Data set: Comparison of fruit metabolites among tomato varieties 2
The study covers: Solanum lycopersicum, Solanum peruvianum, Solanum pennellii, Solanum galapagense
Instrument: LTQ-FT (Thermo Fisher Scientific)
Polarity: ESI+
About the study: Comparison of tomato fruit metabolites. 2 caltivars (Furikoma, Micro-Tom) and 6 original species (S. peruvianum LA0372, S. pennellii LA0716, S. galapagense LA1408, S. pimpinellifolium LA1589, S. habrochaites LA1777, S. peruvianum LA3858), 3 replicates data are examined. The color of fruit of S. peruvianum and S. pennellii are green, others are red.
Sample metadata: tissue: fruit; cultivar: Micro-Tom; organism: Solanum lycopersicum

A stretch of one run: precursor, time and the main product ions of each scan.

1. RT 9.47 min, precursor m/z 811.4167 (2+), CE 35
(308.2370 : 24), (421.2101 : 13), (439.2432 : 12), (456.2084 : 19), (665.6918 : 37), (666.5369 : 144), (680.2625 : 435), (680.9658 : 124), (683.2402 : 10), (688.8184 : 11), (722.7775 : 122), (723.5969 : 42), (728.1877 : 79), (736.7802 : 999), (737.5638 : 296), (780.4124 : 16), (788.5388 : 233), (789.4378 : 14), (793.5696 : 108), (794.5087 : 21), (802.0803 : 37), (994.3846 : 17), (995.3628 : 46), (1065.3760 : 43), (1066.4663 : 62), (1067.3086 : 18), (1137.4590 : 14), (1164.5334 : 74), (1165.5396 : 193), (1166.5447 : 42), (1221.4489 : 24), (1222.5865 : 80), (1223.6234 : 27), (1359.9244 : 13)

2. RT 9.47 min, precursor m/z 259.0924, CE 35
(84.0998 : 16), (130.0229 : 999)

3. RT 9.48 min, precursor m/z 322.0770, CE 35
(130.0244 : 999), (176.0960 : 64), (193.1104 : 132), (247.1130 : 11), (254.1025 : 23), (275.9837 : 36), (304.2533 : 36)

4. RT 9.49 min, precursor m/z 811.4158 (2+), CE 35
(308.2274 : 34), (439.1934 : 15), (456.1862 : 13), (538.3643 : 17), (539.3943 : 17), (611.6135 : 13), (665.7447 : 38), (666.4653 : 129), (671.4598 : 22), (679.8981 : 135), (680.5771 : 561), (682.2515 : 17), (691.4767 : 14), (723.0183 : 145), (723.9866 : 16), (728.0611 : 66), (736.7650 : 999), (737.4650 : 327), (764.6617 : 14), (780.1102 : 26), (788.3406 : 171), (788.9745 : 86), (793.6564 : 89), (794.4685 : 33), (802.0543 : 40), (994.5191 : 27), (995.4243 : 43), (1065.5491 : 45), (1066.4464 : 83), (1067.3848 : 23), (1164.4585 : 100), (1165.4928 : 206), (1166.4723 : 57), (1221.4595 : 33), (1222.5367 : 106), (1223.5857 : 32)

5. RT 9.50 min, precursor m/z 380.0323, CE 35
(311.9474 : 999)

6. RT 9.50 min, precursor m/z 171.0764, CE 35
(84.8683 : 68), (86.1080 : 63), (99.1385 : 60), (99.9955 : 48), (111.0408 : 133), (114.1128 : 89), (114.9744 : 50), (125.1486 : 73), (127.0388 : 230), (129.1287 : 185), (130.1127 : 97), (133.0657 : 31), (139.0678 : 341), (140.9383 : 38), (143.0688 : 434), (150.9731 : 29), (153.0028 : 999), (154.1671 : 66), (159.1111 : 256)

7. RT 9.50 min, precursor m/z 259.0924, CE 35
(84.1754 : 16), (130.0271 : 999)

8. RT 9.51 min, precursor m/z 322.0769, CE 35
(130.1727 : 999), (176.0409 : 100), (193.1047 : 150), (247.2829 : 12), (249.7453 : 11), (254.0878 : 21), (263.0464 : 10), (265.2201 : 11), (265.9846 : 12), (275.9396 : 37), (285.9714 : 20), (303.3073 : 15), (304.0780 : 66)

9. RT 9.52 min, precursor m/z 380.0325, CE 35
(311.9053 : 999)

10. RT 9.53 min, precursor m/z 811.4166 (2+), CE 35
(308.2735 : 23), (421.2686 : 13), (456.2589 : 20), (538.3873 : 17), (555.2951 : 12), (611.5765 : 14), (626.1577 : 12), (666.2769 : 131), (667.0779 : 46), (671.6678 : 31), (680.2639 : 514), (681.0245 : 121), (722.7955 : 134), (723.5512 : 50), (728.0589 : 55), (728.7576 : 13), (736.6864 : 999), (737.4214 : 348), (780.0920 : 14), (788.2809 : 150), (789.0104 : 120), (793.3572 : 55), (794.1108 : 57), (802.0549 : 54), (994.4998 : 19), (995.4675 : 47), (996.3748 : 12), (1065.4548 : 27), (1066.4681 : 71), (1067.5260 : 15), (1164.4669 : 85), (1165.4980 : 190), (1166.4324 : 46), (1221.5297 : 38), (1222.5111 : 68), (1223.5226 : 17)

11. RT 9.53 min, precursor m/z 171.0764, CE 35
(89.0459 : 999), (99.0399 : 24), (111.1034 : 26), (129.1360 : 28), (143.0350 : 69), (153.0637 : 96), (154.0773 : 10)

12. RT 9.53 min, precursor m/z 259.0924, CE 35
(84.1674 : 20), (130.0524 : 999)

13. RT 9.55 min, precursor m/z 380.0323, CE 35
(311.9135 : 999)

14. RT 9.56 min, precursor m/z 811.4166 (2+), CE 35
(308.1714 : 16), (439.3277 : 14), (538.2482 : 28), (609.2499 : 13), (666.2156 : 105), (666.9844 : 54), (671.8050 : 18), (680.2357 : 474), (681.0349 : 143), (722.7924 : 106), (723.6198 : 41), (728.0747 : 34), (736.9487 : 999), (737.8851 : 81), (738.5251 : 11), (764.4390 : 18), (780.1231 : 32), (781.4693 : 14), (788.4500 : 214), (789.4471 : 12), (793.5852 : 69), (801.8983 : 49), (994.4564 : 19), (995.4807 : 29), (996.4536 : 11), (1065.4623 : 32), (1066.4475 : 54), (1067.3621 : 18), (1137.8331 : 12), (1164.4849 : 57), (1165.4927 : 159), (1166.6406 : 59), (1221.6562 : 43), (1222.5684 : 60), (1223.5964 : 26), (1359.7789 : 14)

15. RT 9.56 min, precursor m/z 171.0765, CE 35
(89.0607 : 999), (109.1039 : 22), (111.1125 : 17), (127.1454 : 56), (129.1391 : 27), (135.0426 : 31), (139.0126 : 27), (142.8215 : 39), (153.0528 : 143), (154.1673 : 13), (162.1720 : 23)

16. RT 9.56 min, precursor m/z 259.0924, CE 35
(84.1397 : 17), (130.0138 : 999)

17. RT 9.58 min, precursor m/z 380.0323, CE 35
(311.9716 : 999)

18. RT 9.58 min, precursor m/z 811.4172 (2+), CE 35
(308.2231 : 23), (421.2996 : 11), (456.3448 : 12), (537.9962 : 13), (539.1580 : 13), (666.1955 : 106), (666.8707 : 25), (680.2520 : 373), (680.9608 : 103), (689.0698 : 10), (722.8184 : 98), (723.5742 : 37), (728.0950 : 38), (728.7295 : 17), (736.9313 : 999), (737.8958 : 46), (788.5102 : 185), (789.4959 : 16), (793.2751 : 28), (794.0966 : 51), (795.0800 : 11), (801.9736 : 27), (994.3710 : 22), (995.4373 : 34), (1065.4714 : 26), (1066.4868 : 75), (1067.6726 : 11), (1137.5527 : 16), (1164.5048 : 51), (1165.4543 : 131), (1166.5198 : 45), (1221.4282 : 21), (1222.5157 : 70), (1223.5166 : 17), (1359.3910 : 12)

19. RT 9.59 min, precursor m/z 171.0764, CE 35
(72.0731 : 121), (76.9134 : 14), (89.0829 : 999), (97.0851 : 18), (109.0861 : 55), (111.1511 : 29), (112.9489 : 10), (125.1385 : 34), (126.9819 : 11), (129.0733 : 29), (139.0832 : 43), (153.0743 : 132), (154.1613 : 20)

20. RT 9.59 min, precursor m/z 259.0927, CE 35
(130.0014 : 999)

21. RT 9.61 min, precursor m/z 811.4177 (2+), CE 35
(308.2692 : 21), (421.2051 : 11), (439.2634 : 13), (538.2494 : 22), (539.3143 : 10), (555.3559 : 13), (666.1934 : 97), (666.9069 : 36), (680.2367 : 380), (680.9522 : 120), (682.1940 : 12), (722.8627 : 143), (723.5637 : 26), (727.6978 : 31), (728.4467 : 32), (736.9295 : 999), (737.9145 : 47), (788.3857 : 124), (789.0682 : 63), (793.6082 : 77), (794.5611 : 16), (801.7784 : 18), (802.4678 : 33), (994.3661 : 22), (995.3824 : 31), (1065.4211 : 34), (1066.4015 : 64), (1067.4565 : 15), (1164.3872 : 65), (1165.4998 : 154), (1166.4873 : 42), (1221.5682 : 23), (1222.5635 : 91), (1223.7406 : 24), (1359.7106 : 14)

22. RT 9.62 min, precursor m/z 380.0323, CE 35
(311.9155 : 999)

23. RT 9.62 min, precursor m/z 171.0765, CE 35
(72.0826 : 180), (89.0916 : 999), (97.0625 : 12), (99.1042 : 25), (127.0933 : 13), (128.8579 : 21), (139.1236 : 25), (143.0679 : 34), (150.0374 : 31), (153.1020 : 87), (154.1478 : 11), (154.9901 : 12)

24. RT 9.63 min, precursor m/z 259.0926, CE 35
(130.0250 : 999), (175.2005 : 16)

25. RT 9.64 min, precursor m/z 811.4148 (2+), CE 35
(308.2652 : 33), (439.1387 : 17), (456.2930 : 18), (555.4874 : 14), (666.3244 : 145), (666.9734 : 28), (671.7357 : 33), (679.9681 : 209), (680.5983 : 415), (681.4019 : 24), (682.8209 : 13), (722.8150 : 129), (723.4608 : 57), (728.1125 : 70), (736.7646 : 999), (737.4542 : 372), (764.2029 : 14), (779.8673 : 14), (788.2980 : 171), (789.0034 : 78), (793.7859 : 127), (794.7177 : 27), (802.1229 : 36), (994.5353 : 30), (995.6005 : 37), (996.5181 : 16), (1065.3757 : 40), (1066.5280 : 52), (1067.6145 : 23), (1137.5739 : 15), (1164.5840 : 91), (1165.5073 : 217), (1166.5020 : 54), (1221.3835 : 24), (1222.5201 : 103), (1223.5549 : 14)

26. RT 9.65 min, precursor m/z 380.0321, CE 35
(311.9660 : 999)

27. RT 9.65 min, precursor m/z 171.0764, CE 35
(75.0163 : 94), (81.0562 : 56), (82.0289 : 46), (106.9621 : 47), (109.0249 : 414), (125.0466 : 75), (125.8741 : 27), (135.1317 : 115), (139.1116 : 446), (143.0930 : 48), (144.9617 : 108), (153.0890 : 999), (154.0074 : 45)

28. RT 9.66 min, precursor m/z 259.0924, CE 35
(130.0736 : 999)

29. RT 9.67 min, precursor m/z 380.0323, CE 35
(311.9362 : 999)

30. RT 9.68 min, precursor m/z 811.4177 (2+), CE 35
(308.1945 : 21), (309.3354 : 15), (421.3619 : 15), (439.1084 : 13), (456.3795 : 19), (611.6718 : 13), (665.8066 : 37), (666.5002 : 123), (667.5435 : 19), (671.5728 : 40), (679.9475 : 169), (680.6072 : 511), (682.2281 : 13), (723.0179 : 159), (727.7524 : 27), (728.4997 : 49), (736.7930 : 999), (737.5257 : 366), (780.1337 : 16), (788.4855 : 257), (789.5143 : 18), (793.5661 : 129), (794.5208 : 52), (802.2463 : 44), (994.2712 : 22), (995.4354 : 31), (1065.3276 : 33), (1066.4501 : 89), (1067.5320 : 21), (1164.4977 : 72), (1165.5526 : 229), (1166.6144 : 36), (1221.5352 : 38), (1222.5277 : 104), (1223.6099 : 29), (1359.0221 : 13)

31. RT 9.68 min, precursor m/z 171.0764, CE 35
(66.9555 : 17), (70.0737 : 33), (84.9507 : 45), (87.1193 : 86), (97.0926 : 31), (99.1357 : 141), (109.1477 : 123), (111.1458 : 117), (125.1430 : 223), (129.0895 : 38), (130.0560 : 78), (139.0584 : 102), (141.0039 : 41), (143.1625 : 158), (146.0433 : 13), (151.1584 : 41), (152.9964 : 999)

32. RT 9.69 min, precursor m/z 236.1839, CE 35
(86.1016 : 999), (151.1871 : 14), (166.0870 : 200), (218.1999 : 14)

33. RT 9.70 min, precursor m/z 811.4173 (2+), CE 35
(308.1981 : 23), (439.2581 : 17), (440.4044 : 12), (456.1014 : 20), (538.3616 : 17), (539.2789 : 15), (609.4599 : 16), (666.0775 : 103), (667.1056 : 52), (671.3655 : 17), (680.2338 : 429), (681.0112 : 161), (691.4149 : 10), (713.9648 : 11), (722.9487 : 141), (728.1060 : 75), (736.8262 : 999), (737.5121 : 229), (788.4953 : 209), (789.5749 : 30), (793.3007 : 42), (794.0176 : 71), (802.1537 : 33), (994.4102 : 26), (995.2404 : 20), (996.2939 : 16), (1065.5264 : 43), (1066.5349 : 69), (1067.3647 : 17), (1164.5538 : 101), (1165.5713 : 169), (1166.4983 : 38), (1221.6097 : 35), (1222.5452 : 86), (1223.4990 : 25)

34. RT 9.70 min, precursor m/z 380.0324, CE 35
(311.9560 : 999)

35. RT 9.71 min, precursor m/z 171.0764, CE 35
(77.1036 : 21), (80.9668 : 42), (99.1166 : 21), (109.1372 : 83), (111.0595 : 44), (113.0961 : 13), (115.0701 : 14), (129.1744 : 269), (130.0509 : 90), (139.0239 : 22), (140.9098 : 18), (147.0949 : 50), (150.1360 : 206), (150.9685 : 176), (153.0907 : 999)

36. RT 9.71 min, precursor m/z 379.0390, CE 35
(309.9971 : 332), (310.9827 : 999)

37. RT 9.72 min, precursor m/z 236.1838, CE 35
(87.1165 : 999), (151.1460 : 33), (166.1769 : 320), (180.2273 : 15), (218.0594 : 12)

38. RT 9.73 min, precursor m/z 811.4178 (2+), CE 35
(308.2250 : 26), (421.2709 : 13), (439.2327 : 11), (538.2556 : 19), (609.4944 : 11), (665.7972 : 30), (666.4440 : 121), (671.5297 : 17), (680.2558 : 423), (680.9922 : 152), (713.9509 : 12), (722.8361 : 142), (723.5086 : 46), (727.7966 : 39), (728.5649 : 20), (736.3196 : 115), (737.0139 : 999), (737.9348 : 69), (780.0815 : 14), (788.5240 : 223), (793.7113 : 76), (794.5178 : 32), (802.2994 : 38), (994.3030 : 19), (995.3493 : 36), (996.4758 : 12), (1065.3514 : 44), (1066.4968 : 57), (1067.6019 : 12), (1164.5188 : 65), (1165.5122 : 145), (1166.5078 : 46), (1221.4744 : 26), (1222.4569 : 76), (1223.5294 : 26), (1359.7252 : 11)

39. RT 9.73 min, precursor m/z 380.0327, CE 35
(311.9299 : 999)

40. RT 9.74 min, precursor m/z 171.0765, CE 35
(84.0588 : 78), (100.8990 : 90), (112.0027 : 11), (113.0742 : 97), (125.0928 : 251), (126.9917 : 132), (128.0702 : 11), (129.0823 : 92), (130.1399 : 66), (134.8913 : 97), (139.0646 : 153), (141.0757 : 34), (150.1212 : 20), (153.1065 : 999), (154.1536 : 111)
